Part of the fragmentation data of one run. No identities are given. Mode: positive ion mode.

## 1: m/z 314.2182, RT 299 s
mz_values = [146.062, 159.069, 160.074, 162.055, 172.080, 173.082, 175.063, 184.077, 186.085, 188.072, 198.097, 200.105, 245.105, 312.234]
intensity_values = [18, 100, 22, 24, 32, 16, 56, 35, 19, 54, 20, 16, 18, 98]

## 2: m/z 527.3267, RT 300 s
mz_values = [169.055, 187.057, 202.050, 203.023, 211.131, 217.117, 268.169, 295.073, 357.186, 358.192, 373.229, 381.263, 382.262, 527.320]
intensity_values = [10, 17, 13, 12, 86, 10, 11, 12, 100, 18, 16, 67, 17, 87]

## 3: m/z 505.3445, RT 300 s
mz_values = [79.055, 81.068, 82.076, 83.095, 87.087, 95.090, 97.065, 135.118, 153.127, 163.141, 171.132, 172.144, 243.971, 457.271]
intensity_values = [9, 8, 8, 9, 7, 7, 9, 54, 100, 8, 49, 16, 7, 8]

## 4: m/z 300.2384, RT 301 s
mz_values = [159.069, 160.073, 168.078, 172.077, 173.084, 184.076, 185.085, 186.091, 187.092, 198.094, 212.112, 298.218, 300.235]
intensity_values = [22, 7, 2, 23, 3, 24, 14, 6, 1, 2, 1, 50, 100]

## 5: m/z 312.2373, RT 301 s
mz_values = [146.062, 159.070, 172.078, 173.084, 174.056, 175.064, 185.083, 186.058, 188.071, 189.080, 198.094, 200.077, 210.093, 310.218]
intensity_values = [12, 100, 33, 23, 14, 70, 13, 17, 37, 18, 22, 16, 14, 41]

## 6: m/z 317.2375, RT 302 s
mz_values = [146.060, 147.065, 159.070, 160.060, 162.056, 172.074, 174.056, 175.065, 176.069, 186.087, 188.070, 189.075, 314.212, 315.215]
intensity_values = [21, 24, 90, 13, 31, 23, 26, 77, 18, 34, 20, 18, 100, 78]

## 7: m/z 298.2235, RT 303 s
mz_values = [159.071, 160.077, 168.082, 172.078, 173.084, 184.077, 185.084, 186.092, 198.090, 199.098]
intensity_values = [46, 6, 7, 42, 12, 100, 57, 13, 8, 3]

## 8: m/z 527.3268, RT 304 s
mz_values = [127.006, 155.038, 211.131, 212.130, 215.093, 245.038, 245.102, 300.236, 331.162, 357.189, 358.204, 381.258, 382.259, 504.916]
intensity_values = [10, 10, 89, 14, 11, 22, 11, 12, 10, 100, 21, 67, 14, 10]

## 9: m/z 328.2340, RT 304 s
mz_values = [146.072, 159.067, 160.073, 172.078, 173.082, 174.064, 176.072, 184.077, 186.093, 199.099, 200.098, 256.166, 325.235, 326.249]
intensity_values = [7, 36, 10, 36, 21, 6, 7, 9, 14, 7, 7, 10, 11, 100]

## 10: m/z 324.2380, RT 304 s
mz_values = [159.066, 169.022, 170.101, 171.075, 172.076, 183.075, 184.074, 185.082, 193.030, 196.088, 198.089, 199.098, 214.131, 322.165]
intensity_values = [79, 18, 20, 15, 100, 42, 61, 25, 15, 15, 76, 35, 15, 15]

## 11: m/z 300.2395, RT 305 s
mz_values = [159.069, 160.074, 168.083, 172.078, 173.083, 184.077, 185.084, 186.091, 198.093, 199.098, 214.126, 298.219]
intensity_values = [92, 12, 5, 70, 12, 44, 24, 14, 4, 2, 3, 100]

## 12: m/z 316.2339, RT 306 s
mz_values = [146.061, 159.068, 162.056, 172.076, 173.083, 174.059, 175.066, 176.069, 186.090, 188.074, 189.074, 200.106, 314.212, 316.230]
intensity_values = [4, 25, 5, 5, 3, 4, 19, 4, 7, 9, 3, 3, 27, 100]

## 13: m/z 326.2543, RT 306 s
mz_values = [159.068, 160.074, 168.079, 170.060, 172.079, 173.075, 182.094, 184.077, 185.086, 186.090, 198.093, 199.096, 214.122, 324.233]
intensity_values = [46, 15, 8, 7, 80, 17, 10, 21, 14, 12, 63, 14, 9, 100]

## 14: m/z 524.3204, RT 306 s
mz_values = [71.046, 166.998, 169.047, 211.133, 221.099, 245.118, 263.063, 281.151, 330.139, 357.193, 379.243, 381.260, 391.156, 433.252]
intensity_values = [17, 17, 28, 41, 16, 18, 27, 30, 18, 55, 22, 100, 28, 30]

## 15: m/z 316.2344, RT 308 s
mz_values = [146.063, 158.060, 159.070, 160.072, 162.056, 172.079, 174.055, 175.064, 176.068, 186.092, 188.073, 200.104, 214.124, 314.213]
intensity_values = [13, 10, 82, 18, 33, 20, 16, 40, 12, 35, 27, 6, 7, 100]

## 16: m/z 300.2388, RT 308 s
mz_values = [146.040, 159.070, 160.075, 163.068, 172.081, 173.080, 184.074, 185.087, 186.093, 198.093, 225.059, 245.118, 282.221, 298.217]
intensity_values = [3, 31, 3, 5, 18, 11, 19, 33, 8, 4, 4, 3, 3, 100]

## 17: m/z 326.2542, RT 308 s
mz_values = [159.071, 160.073, 161.074, 172.076, 173.081, 184.075, 185.083, 186.092, 196.082, 198.089, 199.099, 212.108, 238.131, 324.234]
intensity_values = [32, 17, 5, 64, 25, 17, 21, 8, 7, 33, 8, 5, 5, 100]

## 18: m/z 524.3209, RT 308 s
mz_values = [153.131, 203.022, 209.089, 211.129, 229.151, 245.029, 245.105, 263.116, 323.139, 330.132, 357.188, 381.263, 415.240, 433.244]
intensity_values = [12, 13, 12, 50, 12, 39, 13, 11, 16, 15, 77, 100, 20, 11]

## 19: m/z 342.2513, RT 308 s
mz_values = [158.066, 159.068, 172.083, 184.078, 185.080, 188.070, 196.079, 198.092, 199.095, 202.083, 230.117, 238.124, 252.144, 340.223]
intensity_values = [30, 45, 65, 29, 22, 40, 37, 79, 28, 24, 28, 21, 24, 100]

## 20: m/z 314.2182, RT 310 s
mz_values = [146.061, 159.070, 171.068, 174.059, 175.065, 186.060, 188.073, 202.088, 203.089, 227.102, 245.112, 263.120, 312.202, 314.214]
intensity_values = [13, 17, 11, 14, 52, 11, 25, 16, 15, 17, 28, 14, 15, 100]

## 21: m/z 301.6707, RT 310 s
mz_values = [147.072, 159.068, 165.003, 172.078, 173.083, 175.066, 184.078, 188.074, 202.088, 214.132, 244.142, 255.129, 275.157, 299.223]
intensity_values = [17, 100, 17, 73, 14, 35, 13, 27, 14, 14, 21, 16, 14, 23]

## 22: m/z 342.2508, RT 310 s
mz_values = [159.069, 184.075, 186.094, 196.081, 197.081, 198.091, 210.097, 212.113, 240.240, 247.109, 268.170, 319.120, 324.227, 340.231]
intensity_values = [100, 41, 21, 37, 19, 17, 26, 19, 39, 16, 19, 17, 19, 46]

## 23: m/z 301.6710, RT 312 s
mz_values = [137.031, 146.073, 159.070, 172.082, 174.063, 175.059, 177.081, 184.078, 186.062, 198.094, 200.073, 202.086, 213.117, 299.220]
intensity_values = [44, 44, 100, 70, 47, 42, 45, 53, 86, 49, 42, 74, 48, 92]

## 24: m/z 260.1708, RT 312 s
mz_values = [146.061, 147.069, 161.048, 175.062, 176.069, 177.072, 186.056, 188.073, 189.079, 190.094, 202.079, 252.945, 258.151, 260.168]
intensity_values = [11, 9, 3, 30, 11, 5, 9, 7, 5, 3, 3, 4, 9, 100]

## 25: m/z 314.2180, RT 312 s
mz_values = [83.049, 146.065, 159.075, 162.058, 175.064, 185.080, 186.060, 188.074, 203.065, 210.091, 221.097, 227.098, 245.106, 263.119]
intensity_values = [19, 24, 24, 17, 69, 35, 20, 66, 34, 23, 18, 43, 59, 100]

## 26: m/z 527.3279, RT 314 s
mz_values = [159.001, 185.090, 187.056, 211.131, 212.129, 221.042, 263.043, 281.055, 357.190, 358.204, 381.264, 382.261, 383.265, 527.322]
intensity_values = [6, 4, 5, 45, 13, 6, 8, 6, 58, 6, 58, 10, 7, 100]

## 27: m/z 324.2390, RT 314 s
mz_values = [159.071, 160.077, 172.076, 173.085, 183.071, 184.077, 185.086, 186.093, 197.084, 198.094, 199.098, 200.108, 210.098, 324.234]
intensity_values = [35, 6, 64, 11, 4, 34, 9, 8, 3, 51, 11, 7, 4, 100]

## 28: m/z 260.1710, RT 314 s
mz_values = [130.067, 146.063, 147.075, 174.056, 175.063, 176.072, 186.056, 188.073, 189.086, 202.093, 212.084, 258.146, 260.167]
intensity_values = [4, 5, 6, 7, 44, 13, 7, 13, 6, 3, 3, 9, 100]

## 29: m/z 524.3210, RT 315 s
mz_values = [124.989, 153.123, 159.056, 187.055, 211.135, 245.038, 245.104, 287.117, 305.133, 317.127, 335.140, 357.192, 381.264, 409.176]
intensity_values = [23, 34, 20, 20, 83, 23, 21, 27, 27, 30, 31, 100, 92, 20]

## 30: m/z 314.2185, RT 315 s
mz_values = [146.060, 159.061, 174.057, 175.068, 186.053, 188.074, 203.062, 221.101, 227.095, 245.108, 246.114, 263.118, 312.203, 314.216]
intensity_values = [14, 9, 13, 24, 17, 29, 10, 11, 40, 52, 10, 21, 18, 100]

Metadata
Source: Pseudomonas aeruginosa
Mass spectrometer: microTOF LC
Study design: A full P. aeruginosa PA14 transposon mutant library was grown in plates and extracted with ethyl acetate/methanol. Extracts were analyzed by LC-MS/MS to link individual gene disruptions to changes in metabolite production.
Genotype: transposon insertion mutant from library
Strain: PA14
Extract: ethyl acetate/methanol
Dataset: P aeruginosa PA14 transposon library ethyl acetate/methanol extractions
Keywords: proteomics
MassIVE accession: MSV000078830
